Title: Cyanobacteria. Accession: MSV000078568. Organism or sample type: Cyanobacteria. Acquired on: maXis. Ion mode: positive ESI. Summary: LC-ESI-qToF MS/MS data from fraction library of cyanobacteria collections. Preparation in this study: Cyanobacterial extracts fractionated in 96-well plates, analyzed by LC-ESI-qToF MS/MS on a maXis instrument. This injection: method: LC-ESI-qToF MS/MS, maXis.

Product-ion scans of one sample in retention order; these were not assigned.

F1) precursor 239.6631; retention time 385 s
strong (>30%): 225.1407 218.1354 204.1148 203.1149 174.0847 130.0470 188.0224 209.1649 223.0088 110.0393 194.1251 197.0306 167.1898 209.0237 216.0985 203.0350
medium (5-30%): 156.9976 237.1310

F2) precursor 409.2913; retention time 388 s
strong (>30%): 409.2923 407.2760
weak (<5%): 267.1312 198.0844 339.2472 325.1449 228.0946 353.7012 135.0844 340.1970 193.1395 205.1527 208.8167 277.0638 294.9816 353.2411 112.0774 162.1322

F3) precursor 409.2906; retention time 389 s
strong (>30%): 409.2931 407.2758
weak (<5%): 235.1109 317.7073 348.2180 267.1732 282.0619 237.1492 277.0685 207.0978 298.0271 340.2591 391.1807 328.1617 307.1989 407.1175 205.0884 251.0967

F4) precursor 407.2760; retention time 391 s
strong (>30%): 407.2767
medium (5-30%): 63.0400 311.1760 339.2450 398.1248 203.1099 226.9536 320.7035 210.0168 208.1066 250.2143 372.1199 158.9679 325.2091 327.1564 103.0511 165.0226 277.0979

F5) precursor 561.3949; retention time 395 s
strong (>30%): 561.3942
medium (5-30%): 220.9384 364.1989 545.2698 149.0629 271.3194 320.0985 321.1566 248.1355 278.1824 367.0942 182.0868 435.2086 417.2385 226.9527 307.2338 223.1245 263.1214

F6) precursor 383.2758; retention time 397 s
strong (>30%): 383.2754
medium (5-30%): 381.2650 225.1085 264.1122 151.1154 213.1144 127.1186 327.2039 342.2626 155.0690 192.0792 252.0468 286.3114 331.1821 241.8323 285.1717 325.3531 351.2582

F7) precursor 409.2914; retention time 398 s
strong (>30%): 409.2930
medium (5-30%): 407.2768
weak (<5%): 407.2341 197.0887 167.0920 296.8846 213.1283 340.6925 407.3369 222.1331 375.9031 392.8275 165.0817 339.2590 182.0950 184.0737 210.1038 309.1656

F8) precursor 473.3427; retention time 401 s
strong (>30%): 473.3470
medium (5-30%): 409.2888 471.2583 257.1008 241.0688 229.0709 391.1452 290.1400 428.1727 426.2152 207.1035 470.2856 201.0888 183.1192 333.1726 377.2695 181.7889 275.1180

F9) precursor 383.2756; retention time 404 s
strong (>30%): 383.2770
medium (5-30%): 381.2619 332.6971 253.2483 251.1288 282.0753 249.1211 249.9220 236.1025 301.0816 211.0940 175.0046 230.0729 143.0303 201.1003 285.1008 302.1389 359.2078

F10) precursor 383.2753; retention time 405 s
strong (>30%): 383.2790
medium (5-30%): 381.2624 324.3267 107.0523 241.0723 292.9555 105.0742 360.8620 267.1216 342.1818 303.2402 295.1938 193.0844 228.9158 333.2059 133.1008 213.0792 221.1085

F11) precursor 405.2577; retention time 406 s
strong (>30%): 405.2611 338.2770 337.2844 151.1131 142.0637 335.1725 323.1856 109.1022 367.2130 183.1707 159.1189 215.1696 305.2073 402.4171 135.0082 267.1996 350.1779 223.1665

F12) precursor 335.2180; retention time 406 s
strong (>30%): 335.2209
medium (5-30%): 278.1930 275.0460 293.1839 315.0609 141.0719 232.2242 214.9189 171.1026 278.2229 317.2543 164.9286 164.1171 215.9176 234.1901 157.1001 189.1265 227.1044

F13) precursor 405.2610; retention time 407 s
strong (>30%): 405.2612 255.1976 312.2876 357.2392 277.1619 384.2551 193.0845 260.7283 295.1256 215.1679 245.1270 275.2374 337.2694 201.1488 223.1667 236.9047 283.2233 385.2693

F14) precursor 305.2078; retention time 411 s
strong (>30%): 305.2091
medium (5-30%): 255.2311 303.1520 264.1508
weak (<5%): 230.7343 141.0290 199.1722 252.1350 99.0809 143.0374 285.2352 167.9159 127.0759 293.1662 158.1038 240.9576 263.9018 243.1586

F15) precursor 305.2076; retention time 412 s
strong (>30%): 305.2095
medium (5-30%): 199.1722 172.1030 178.0738 246.1368 90.9392 177.0531 243.0748 178.8579 239.0958 177.0849
weak (<5%): 262.9330 303.1459

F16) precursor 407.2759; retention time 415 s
strong (>30%): 407.2779
weak (<5%): 405.2620 405.1704 378.2676 377.2622 105.0300 210.0230 233.1282 360.8503 246.0901 325.7406 389.7576 271.2180 136.0922 186.9272 124.0549 367.2621 239.1267

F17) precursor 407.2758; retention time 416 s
strong (>30%): 407.2774
medium (5-30%): 405.2603
weak (<5%): 197.1080 350.1251 157.0972 382.9096 193.0923 199.1553 396.4358 293.1593 375.2048 384.6988 275.9666 313.0713 337.2390 352.1720 219.0460 155.0985

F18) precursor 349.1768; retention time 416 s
strong (>30%): 349.1782
medium (5-30%): 235.2052 253.1501 177.1404 347.0937 149.0507 289.8235 247.1835 261.1808 283.0183 303.2466 105.0768 165.0892 233.1584 293.1661 149.0944 151.0345 287.1200

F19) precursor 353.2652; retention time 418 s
strong (>30%): 353.2664
medium (5-30%): 351.2495
weak (<5%): 181.0837 275.1984 175.0731 127.0781 292.6929 309.0185 183.1343 183.0654 331.2977 119.0884 211.0969 258.1703 279.2021 194.1328 209.0868 187.1312

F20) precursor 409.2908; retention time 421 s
strong (>30%): 409.2925 407.2783
medium (5-30%): 209.1158 309.2032 407.3377
weak (<5%): 351.1687 235.1101 282.7776 407.1523 283.1793 365.1339 349.2325 293.0915 329.2411 377.2854 140.1468 205.1327 362.2463

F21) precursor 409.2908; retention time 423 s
strong (>30%): 409.2934 407.2772
weak (<5%): 407.3417 183.1005 307.1594 406.2615 291.6795 270.8053 371.1651 406.9877 105.0687 238.9206 311.8653 397.3399 122.0773 192.0157 231.1006 278.1428

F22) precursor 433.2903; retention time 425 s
strong (>30%): 433.2936
medium (5-30%): 430.3857 226.9498 431.3142 311.2917 211.1375 285.1051 419.7135 317.1715 272.1494 332.1894 392.1496 121.0660 425.2631 431.2702 175.0363 309.1936 321.1799

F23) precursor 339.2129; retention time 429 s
strong (>30%): 279.1936 337.2378 180.1136 339.2119 195.0972
medium (5-30%): 337.2781 181.0842 211.1057 189.1426 151.0762 207.1040 317.2147 179.1509 241.1462 192.1508 267.1994 280.1918 246.9742

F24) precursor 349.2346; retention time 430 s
strong (>30%): 349.2355 197.0775 143.1136 269.1315 340.2556 290.9256 330.6789 285.1413 235.2291 217.1645 281.2540 347.3016 178.1244 251.0936 300.2607 137.0585 208.2046 108.0530

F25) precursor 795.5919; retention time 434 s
strong (>30%): 409.2931
medium (5-30%): 410.2970 411.2958 425.2206
weak (<5%): 379.2796 279.1258 282.9851 467.7350 267.1669 226.9496 409.1944 467.2188 179.0391 331.1965 791.5533 750.6387 410.2213 327.1606

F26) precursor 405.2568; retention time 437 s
strong (>30%): 405.2610 129.0181 190.1700 215.1639 402.2966 334.0811 403.2227 337.2342 323.2649 357.2457 361.2053 223.1452 185.0737 201.1228 363.2047 306.2440 354.2286 213.1107

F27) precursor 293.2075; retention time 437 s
strong (>30%): 293.2068
medium (5-30%): 161.1404 158.9706 131.0859 291.2031 245.1202 123.1325 169.0859 138.0208 291.1551 141.0739 212.9395 232.0250 178.0951 238.1092 124.0283 215.2656 223.1275

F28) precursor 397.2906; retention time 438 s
strong (>30%): 397.2913
medium (5-30%): 395.2656 181.0787 295.1864 175.0441 262.9234 221.1614 383.2174 224.1302 357.1405 182.0143 226.1214 395.2997 167.0842 241.0812 249.0703 286.3082 272.2543

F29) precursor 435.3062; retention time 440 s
strong (>30%): 435.3079 433.2947
medium (5-30%): 337.2327 151.0957 315.1661 339.1846 167.0688 177.0611 95.0508 362.1893 433.2310 237.1419 373.2343 133.0891 209.1098 289.2142 319.2234 338.2325

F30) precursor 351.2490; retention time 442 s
strong (>30%): 351.2494 349.2343
medium (5-30%): 349.1796 303.2332 310.1774 228.0982 137.0594 239.1451 280.1505 111.1209 122.9935 313.2898 331.2699 227.0818 105.0708 137.1293 151.1080 165.0919

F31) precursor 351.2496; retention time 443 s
strong (>30%): 351.2500 349.2341
medium (5-30%): 349.1807 181.0820 228.1128 166.0291 128.1460 322.2385 137.0596 287.1543 333.2002 294.1214 233.1163 300.7094 250.1364 331.2990 261.1524 300.1093

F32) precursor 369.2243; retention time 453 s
strong (>30%): 181.0831 327.2278
medium (5-30%): 155.0677 328.2325 367.2811 255.1196 164.1152 329.2333 182.0856 211.1303 254.1167 127.0359 194.1274 157.0434 345.2721 212.1347 139.0733
weak (<5%): 179.1013

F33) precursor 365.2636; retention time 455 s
strong (>30%): 327.2295 181.0872 363.2504
medium (5-30%): 325.2172 197.0549 313.0605 354.3332 277.1842 226.1122 264.2476 279.1565 363.2152 211.1327 363.2879 351.2315 164.1210 265.1377 163.1087

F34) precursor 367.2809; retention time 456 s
strong (>30%): 367.2817
medium (5-30%): 327.2324 181.0843 155.0681 121.0615 365.2624 325.2127 182.0852
weak (<5%): 197.0885 123.0427 349.0871 279.7509 206.1625 325.6973 328.2273 171.1099 303.1426 217.1232

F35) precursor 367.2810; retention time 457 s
strong (>30%): 367.2809
medium (5-30%): 181.0836 327.2310 165.0883 155.0694 211.1287 365.1915
weak (<5%): 326.2182 335.2241 365.2584 254.9705 358.1866 236.1392 365.1434 221.1199 232.1205 282.9180 364.8523

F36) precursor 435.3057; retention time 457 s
strong (>30%): 435.3058
medium (5-30%): 433.2851 138.0628 157.0473 374.3460 391.1216 215.0234 209.1012 277.1372 239.1019 285.1848 153.0143 153.0512 308.1587 335.2241 239.1512 351.2508 387.2661

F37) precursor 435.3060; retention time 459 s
strong (>30%): 435.3079 433.2911
medium (5-30%): 373.2335 375.9840 433.3553 182.0869 335.1821 261.1552 359.8795 293.2208 403.1913 161.0319 325.2093 185.0900 367.0295 415.8052 248.1700 334.1722

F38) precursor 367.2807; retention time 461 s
strong (>30%): 367.2824 325.2120
medium (5-30%): 365.2625 181.0844 365.1966 343.2265 326.2163 327.2131 344.2320 271.9523 213.0498 179.0762 253.1375 345.2079 335.2240 123.0398 150.9685 124.0482

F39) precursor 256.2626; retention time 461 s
strong (>30%): 256.2633
medium (5-30%): 103.0835 207.1350 244.0809 153.8892 102.0860 185.1035 215.2101 200.2040 175.1441 199.0964 127.0758 151.1128 210.1094 204.8904 193.1559 172.1656 214.1257

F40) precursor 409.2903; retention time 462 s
strong (>30%): 409.2916
medium (5-30%): 375.2528 305.1570 153.0512 98.9819 342.1113 179.0256 215.1255 376.2555 344.1494 331.1998 303.1998 264.1637 235.1627 262.9137 392.2517 372.7501 209.1213

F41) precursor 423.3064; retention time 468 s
strong (>30%): 423.3081
medium (5-30%): 293.2089 139.0390 421.2802 241.1401 216.0605 415.0633 211.9478 288.9229 335.2534 252.9541 208.1788 167.0277 255.2218 295.2072 309.0919 253.0617 297.8728

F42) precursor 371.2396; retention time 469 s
strong (>30%): 183.0989 181.0850 155.0672
medium (5-30%): 257.1338 211.1302 310.1265 184.1010 154.0581 164.1162 368.2781 255.1178 157.0440 233.1251 301.2026 179.1065 216.1131 293.2208 125.0653

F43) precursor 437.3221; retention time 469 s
strong (>30%): 437.3246
medium (5-30%): 435.3059 183.0985 434.2910 365.2479 217.1967 305.2145 300.1089 226.9570 219.1334 237.0758 277.1415 338.8074
weak (<5%): 373.2268 211.1375 406.3136 137.0548 181.0845

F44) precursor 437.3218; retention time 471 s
strong (>30%): 437.3239
medium (5-30%): 435.3072 183.0988 209.1148 251.1274 391.2872 399.2021 167.0673 325.2130 264.9373 232.0934 251.1555 194.1234 398.2605 426.2072 191.1812 361.2434 184.1115

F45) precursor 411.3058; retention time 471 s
strong (>30%): 411.3070 409.2913
medium (5-30%): 279.1570 374.3077 125.0987 409.3290 147.0800 249.1490 251.1283 251.1575 264.1718 275.1610
weak (<5%): 158.9632 235.1647 239.0928 247.1118 182.1003 238.2168

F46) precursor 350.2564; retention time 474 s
strong (>30%): 249.1485 194.1279 183.0987
medium (5-30%): 333.2455 129.8497 313.2336 135.0797 318.1687 141.9331 327.7331 153.0464 153.0882 232.9338 236.1302 253.0554 269.1805 220.8657 179.0364

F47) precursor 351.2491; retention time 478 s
strong (>30%): 349.2708 351.2500
medium (5-30%): 221.1174 235.1282 209.1140 293.2099 177.1248 349.2314 167.0072 313.1994 109.0576 287.6836 305.2397 152.0855 237.1106 192.1177 236.1332 254.9643

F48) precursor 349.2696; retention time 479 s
strong (>30%): 349.2727
medium (5-30%): 221.1117 265.1414 220.1038 228.1669 246.1404 293.1020 121.1033 194.1337 181.0805 340.1863 152.0857 219.1514 248.8103 212.1277 259.1628 291.1636 308.2116

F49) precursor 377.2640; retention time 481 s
strong (>30%): 377.2661
medium (5-30%): 223.0968 175.1102 299.1553 375.2455 307.2671
weak (<5%): 324.1521 209.1217 348.9168 279.1494 223.1258 204.1196 274.1325 363.2205 375.2815 249.1053 316.1988 296.2441

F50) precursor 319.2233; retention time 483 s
strong (>30%): 319.2237
medium (5-30%): 236.8459 243.1243 267.1503 257.1035 151.1467 231.0577 149.0258 238.1183 162.8573 223.8174 245.1918 277.1545 248.1448 261.3094 276.1319 305.1899 162.9081

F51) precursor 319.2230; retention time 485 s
strong (>30%): 319.2243
medium (5-30%): 312.1708
weak (<5%): 317.2465 249.1092 317.1311 155.0045 74.8742 235.1374 259.1078 133.0409 237.0665 220.9839 277.7014 175.1415 188.9319 189.1288 275.8907 257.1898

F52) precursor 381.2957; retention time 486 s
strong (>30%): 381.2987
medium (5-30%): 379.2834
weak (<5%): 339.2410 179.0363 149.1358 379.3425 186.0957 293.1662 321.2102 155.0986 214.1869 251.1282 303.1601 321.2352 379.2069 280.2337 135.0381 209.1156

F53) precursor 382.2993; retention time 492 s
strong (>30%): 382.2996 380.2874
medium (5-30%): 379.2761 148.0080 166.0852 372.8734 197.0941 139.0840 343.1388 140.0242 197.0578 148.8418 335.2640 153.0167 210.0834 281.1303 193.1199 376.3967

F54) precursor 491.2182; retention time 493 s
strong (>30%): 387.1558 491.2189
medium (5-30%): 388.1637 223.1299 279.1588 288.9172 249.1464 470.3677 359.1830 446.8367 489.2786 161.1050 281.1311 417.4050 167.0733 297.1929 333.1253 389.1733

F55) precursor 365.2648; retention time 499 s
strong (>30%): 307.2246 365.2657 263.1612
medium (5-30%): 208.1449 347.2538 277.1764 222.1588 308.2292 223.1309 149.0939 267.1571 179.1034 237.1472 110.0319 123.0415 165.0889 264.1615 251.1597

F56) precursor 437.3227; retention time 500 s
strong (>30%): 437.3227
weak (<5%): 308.2267 435.3052 366.2662 353.1172 371.1747 246.1148 139.0405 150.8976 384.0434 196.1060 287.1975 338.1958 320.8713 279.1189 393.7267 273.1544 279.1488

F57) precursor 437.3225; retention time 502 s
strong (>30%): 437.3239
medium (5-30%): 435.3076 167.0689 221.1172
weak (<5%): 195.0963 307.2220 281.1484 351.2172 193.1257 285.0104 335.2681 238.1401 434.3058 226.1665 323.1783 181.0467 123.0377 229.1445

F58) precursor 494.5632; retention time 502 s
strong (>30%): 494.5670
medium (5-30%): 279.1571 492.4128 492.3281 491.2095 282.9283 252.1036 259.1401 221.1142 162.1018 399.2897 449.2167 165.0868 234.1197 281.1270 299.1929 181.0548 356.9228

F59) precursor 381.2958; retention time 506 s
strong (>30%): 381.2978 379.2807
medium (5-30%): 223.1307 378.2678 364.2183 347.6541 305.2008 213.1110 167.0747 175.0917 247.1369 315.2653 221.1536 125.0253 181.0837 147.9428 254.2247 197.0301

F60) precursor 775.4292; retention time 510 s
strong (>30%): 399.2104
medium (5-30%): 400.2125 401.2084
weak (<5%): 402.2133 156.1418 226.9504
